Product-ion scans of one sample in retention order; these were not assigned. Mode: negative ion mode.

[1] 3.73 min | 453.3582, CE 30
m_z = np.array([453.3524, 237.0773, 59.0137])
rel_int = np.array([100, 18, 38])

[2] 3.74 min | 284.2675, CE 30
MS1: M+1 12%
m_z = np.array([284.2675, 166.9630, 59.0139])
rel_int = np.array([100, 9, 13])

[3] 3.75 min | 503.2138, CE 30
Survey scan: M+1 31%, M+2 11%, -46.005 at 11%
m_z = np.array([503.2141, 487.1852, 257.0709, 99.0452, 88.0185, 59.0137, 55.9131])
rel_int = np.array([100, 3, 2, 3, 3, 7, 6])

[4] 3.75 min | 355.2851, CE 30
m_z = np.array([337.2747, 242.1173, 200.8866, 59.0137])
rel_int = np.array([72, 47, 49, 100])

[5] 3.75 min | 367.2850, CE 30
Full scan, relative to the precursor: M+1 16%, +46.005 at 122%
m_z = np.array([367.2826, 275.6285, 74.6040, 73.1871])
rel_int = np.array([100, 28, 18, 26])

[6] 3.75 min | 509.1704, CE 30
m_z = np.array([509.1708, 493.1393, 425.0799, 94.0843, 72.9692])
rel_int = np.array([22, 100, 32, 11, 11])

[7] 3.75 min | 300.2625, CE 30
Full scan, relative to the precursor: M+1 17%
m_z = np.array([300.2633, 283.9976, 59.0139])
rel_int = np.array([100, 26, 63])

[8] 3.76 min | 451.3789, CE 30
m_z = np.array([451.3849, 291.0886, 93.0878, 61.9885, 59.0139, 50.9722])
rel_int = np.array([100, 12, 9, 12, 13, 12])

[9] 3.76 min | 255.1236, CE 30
m_z = np.array([255.3041, 255.2327, 255.1995, 255.1613, 255.1239])
rel_int = np.array([1, 100, 5, 1, 1])

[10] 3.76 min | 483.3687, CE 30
m_z = np.array([423.3813, 421.4031, 135.1465, 105.8750, 59.0138])
rel_int = np.array([79, 60, 55, 47, 100])

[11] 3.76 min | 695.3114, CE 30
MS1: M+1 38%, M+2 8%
m_z = np.array([695.3119, 654.3082, 653.3011, 427.1909, 78.9590])
rel_int = np.array([100, 1, 3, 1, 1])

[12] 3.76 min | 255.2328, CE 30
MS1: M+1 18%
m_z = np.array([255.2328, 255.1996, 255.1615])
rel_int = np.array([100, 5, 1])

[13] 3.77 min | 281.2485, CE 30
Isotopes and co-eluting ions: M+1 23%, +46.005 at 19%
m_z = np.array([281.2487, 105.8839])
rel_int = np.array([100, 1])

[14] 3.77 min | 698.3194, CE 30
m_z = np.array([698.3189, 85.8734])
rel_int = np.array([100, 7])

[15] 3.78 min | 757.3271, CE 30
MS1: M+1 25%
m_z = np.array([683.4138, 281.2493, 121.0294, 99.0447])
rel_int = np.array([9, 11, 100, 9])

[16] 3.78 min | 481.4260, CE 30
m_z = np.array([421.3724, 298.6832, 284.1609, 279.9383, 200.0032, 99.0303, 59.0137])
rel_int = np.array([94, 71, 83, 95, 88, 74, 100])

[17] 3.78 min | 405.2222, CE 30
m_z = np.array([69.1142])
rel_int = np.array([100])

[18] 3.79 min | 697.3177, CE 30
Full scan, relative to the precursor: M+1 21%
m_z = np.array([354.6658, 176.1543, 95.0915])
rel_int = np.array([75, 100, 64])

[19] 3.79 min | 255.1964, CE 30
m_z = np.array([255.2327, 255.1996, 255.1629])
rel_int = np.array([100, 5, 1])

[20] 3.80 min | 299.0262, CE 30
m_z = np.array([299.0281, 282.9969, 253.2528, 217.0027, 216.8393, 157.1241, 119.0715, 87.0087, 59.0138, 57.0342])
rel_int = np.array([100, 54, 57, 75, 35, 32, 35, 64, 86, 40])

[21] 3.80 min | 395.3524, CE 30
m_z = np.array([395.3557, 223.9911, 180.0019])
rel_int = np.array([100, 17, 17])

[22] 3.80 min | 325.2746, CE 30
m_z = np.array([325.2769, 163.1117, 112.9473, 99.0456])
rel_int = np.array([100, 11, 11, 14])

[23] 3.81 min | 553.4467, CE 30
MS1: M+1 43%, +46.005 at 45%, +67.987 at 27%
m_z = np.array([553.4514, 383.8474, 70.3942, 59.0138])
rel_int = np.array([100, 26, 27, 55])

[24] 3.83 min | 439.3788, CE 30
m_z = np.array([439.3853, 314.1285, 177.8308, 129.9551, 121.0290, 59.0139])
rel_int = np.array([100, 11, 12, 12, 13, 22])

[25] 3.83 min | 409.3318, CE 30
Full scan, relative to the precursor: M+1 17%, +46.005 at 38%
m_z = np.array([409.3293, 365.3502, 233.9779, 184.0471, 77.8805])
rel_int = np.array([100, 13, 13, 12, 12])

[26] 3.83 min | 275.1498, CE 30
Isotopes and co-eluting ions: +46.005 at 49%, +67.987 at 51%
m_z = np.array([275.1519, 180.8347, 156.0455, 143.0713, 91.9413, 87.0089, 59.0139])
rel_int = np.array([100, 27, 28, 33, 26, 30, 82])

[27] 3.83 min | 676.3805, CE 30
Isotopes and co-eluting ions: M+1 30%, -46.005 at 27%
m_z = np.array([676.3815, 187.8001, 179.6291, 141.0170, 120.6250, 76.3972])
rel_int = np.array([25, 14, 13, 100, 12, 12])

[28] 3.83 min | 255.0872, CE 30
m_z = np.array([255.2329, 255.2005, 255.1617, 255.1245])
rel_int = np.array([100, 4, 1, 1])

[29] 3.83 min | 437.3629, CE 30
m_z = np.array([437.3665, 283.2643, 268.0036, 214.2517, 175.9659, 152.9868, 121.0298, 105.0996, 59.9519, 59.0141])
rel_int = np.array([100, 36, 9, 8, 10, 16, 10, 10, 9, 15])

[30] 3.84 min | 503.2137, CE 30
m_z = np.array([503.2134, 427.0770, 266.0386, 139.0761, 59.0139])
rel_int = np.array([100, 15, 9, 10, 28])

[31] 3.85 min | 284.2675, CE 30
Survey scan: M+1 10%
m_z = np.array([284.2673, 276.6074, 104.1876, 58.2903])
rel_int = np.array([100, 8, 7, 8])

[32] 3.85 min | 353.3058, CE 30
m_z = np.array([353.3090, 126.7988, 112.2744, 112.1417, 58.4399])
rel_int = np.array([100, 9, 8, 8, 7])

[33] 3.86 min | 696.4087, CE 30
m_z = np.array([422.4196, 162.1959, 101.0247])
rel_int = np.array([67, 74, 100])

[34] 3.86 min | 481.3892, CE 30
m_z = np.array([315.9932, 84.0061, 61.9883, 59.0138])
rel_int = np.array([82, 75, 94, 100])

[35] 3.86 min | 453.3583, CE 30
m_z = np.array([348.7796, 277.0145, 174.0154, 59.0137])
rel_int = np.array([72, 66, 64, 100])

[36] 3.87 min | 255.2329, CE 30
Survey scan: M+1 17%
m_z = np.array([255.3030, 255.2875, 255.2329, 255.1996, 255.1612, 255.1228])
rel_int = np.array([1, 1, 100, 5, 1, 1])

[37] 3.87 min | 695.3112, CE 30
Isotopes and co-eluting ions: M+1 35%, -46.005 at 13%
m_z = np.array([695.3091, 461.1844, 251.7784, 233.7771])
rel_int = np.array([100, 14, 13, 11])

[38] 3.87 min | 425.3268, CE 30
m_z = np.array([407.3517, 81.0728])
rel_int = np.array([100, 85])

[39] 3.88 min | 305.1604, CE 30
m_z = np.array([141.0172, 113.0608, 79.0732, 59.0138])
rel_int = np.array([65, 29, 20, 100])

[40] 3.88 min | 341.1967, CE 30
m_z = np.array([341.1948, 299.2589, 281.2500, 147.0788, 59.0140])
rel_int = np.array([77, 42, 94, 28, 100])

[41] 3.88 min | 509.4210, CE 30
m_z = np.array([509.4226, 494.1420, 493.1385, 425.0780, 293.0699, 222.8313, 91.8724, 61.9886, 59.0137])
rel_int = np.array([100, 28, 96, 35, 12, 7, 8, 8, 12])

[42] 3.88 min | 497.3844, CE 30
m_z = np.array([404.8988, 95.0324, 63.9330, 59.0139])
rel_int = np.array([22, 22, 24, 100])

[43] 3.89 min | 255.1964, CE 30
m_z = np.array([255.2328, 255.1994, 255.1613, 255.1238])
rel_int = np.array([100, 5, 1, 1])

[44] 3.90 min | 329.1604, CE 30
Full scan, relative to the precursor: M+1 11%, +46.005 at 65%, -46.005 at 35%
m_z = np.array([329.1627, 154.8234, 143.0715, 87.0089, 59.0139])
rel_int = np.array([68, 19, 22, 34, 100])

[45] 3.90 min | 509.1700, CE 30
m_z = np.array([509.1712, 493.1389, 425.0756, 293.0711, 183.2104, 175.8472, 83.9739, 59.0138])
rel_int = np.array([19, 100, 48, 15, 5, 6, 6, 8])

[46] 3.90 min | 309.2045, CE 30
m_z = np.array([309.2084, 250.9261, 227.2011, 227.1298, 59.0139])
rel_int = np.array([17, 11, 100, 10, 12])

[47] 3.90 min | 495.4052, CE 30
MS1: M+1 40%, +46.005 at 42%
m_z = np.array([495.4087, 404.2466, 70.0099, 68.0754, 59.0139, 58.9830])
rel_int = np.array([100, 15, 13, 13, 40, 14])

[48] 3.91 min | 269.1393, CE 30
m_z = np.array([50.9091])
rel_int = np.array([100])

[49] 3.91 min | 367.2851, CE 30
m_z = np.array([186.3546])
rel_int = np.array([100])

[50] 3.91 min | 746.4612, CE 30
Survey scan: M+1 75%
m_z = np.array([706.6852, 316.6859, 316.0210, 281.2503, 183.1034, 108.1402])
rel_int = np.array([25, 24, 25, 65, 100, 23])

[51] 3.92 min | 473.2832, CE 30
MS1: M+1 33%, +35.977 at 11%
m_z = np.array([473.2821, 145.9290, 143.0710, 87.0088, 59.0137])
rel_int = np.array([100, 4, 4, 6, 15])

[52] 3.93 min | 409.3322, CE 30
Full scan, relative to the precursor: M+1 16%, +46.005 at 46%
m_z = np.array([409.3292, 255.2473, 152.1435, 113.9113, 74.8842])
rel_int = np.array([100, 18, 14, 17, 16])

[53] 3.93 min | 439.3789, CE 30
m_z = np.array([439.3853, 381.3369, 225.0075, 123.8336, 61.9882, 59.0138])
rel_int = np.array([58, 23, 100, 7, 10, 58])

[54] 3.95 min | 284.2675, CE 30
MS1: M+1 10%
m_z = np.array([284.2677, 135.0314, 80.0385, 70.9939, 59.0141])
rel_int = np.array([100, 6, 7, 7, 7])

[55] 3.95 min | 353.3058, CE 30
m_z = np.array([209.9610, 109.7731, 60.5149, 59.0139])
rel_int = np.array([74, 66, 65, 100])

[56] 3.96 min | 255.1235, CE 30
m_z = np.array([255.2328, 255.2005, 255.1617, 255.1239])
rel_int = np.array([100, 4, 1, 1])

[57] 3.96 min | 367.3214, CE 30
m_z = np.array([367.3258, 280.2892, 230.9759])
rel_int = np.array([100, 12, 11])

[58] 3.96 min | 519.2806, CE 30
m_z = np.array([419.7411, 343.1312, 295.2643, 211.0638, 61.9883, 59.0136])
rel_int = np.array([24, 30, 100, 30, 45, 26])

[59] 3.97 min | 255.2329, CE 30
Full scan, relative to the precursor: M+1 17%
m_z = np.array([255.3038, 255.2329, 255.2001, 255.1616])
rel_int = np.array([1, 100, 4, 1])

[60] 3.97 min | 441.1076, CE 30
m_z = np.array([425.0771, 357.0159, 342.3028, 225.0069, 94.0121, 78.9151, 59.0138])
rel_int = np.array([100, 19, 8, 11, 8, 9, 27])

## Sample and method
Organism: Caenorhabditis elegans
Acquired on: Thermo Orbitrap ID-X Tribrid
Medium: NGM plates with OP50, 51 mM NaCl
Genotype: osm-8(dr170) mutant
Method: negative mode lipidomics, C18
Material: whole worms (day 1 adults)
Time: day 1 adult
Sample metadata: sample source: C.Elegans tissue
Data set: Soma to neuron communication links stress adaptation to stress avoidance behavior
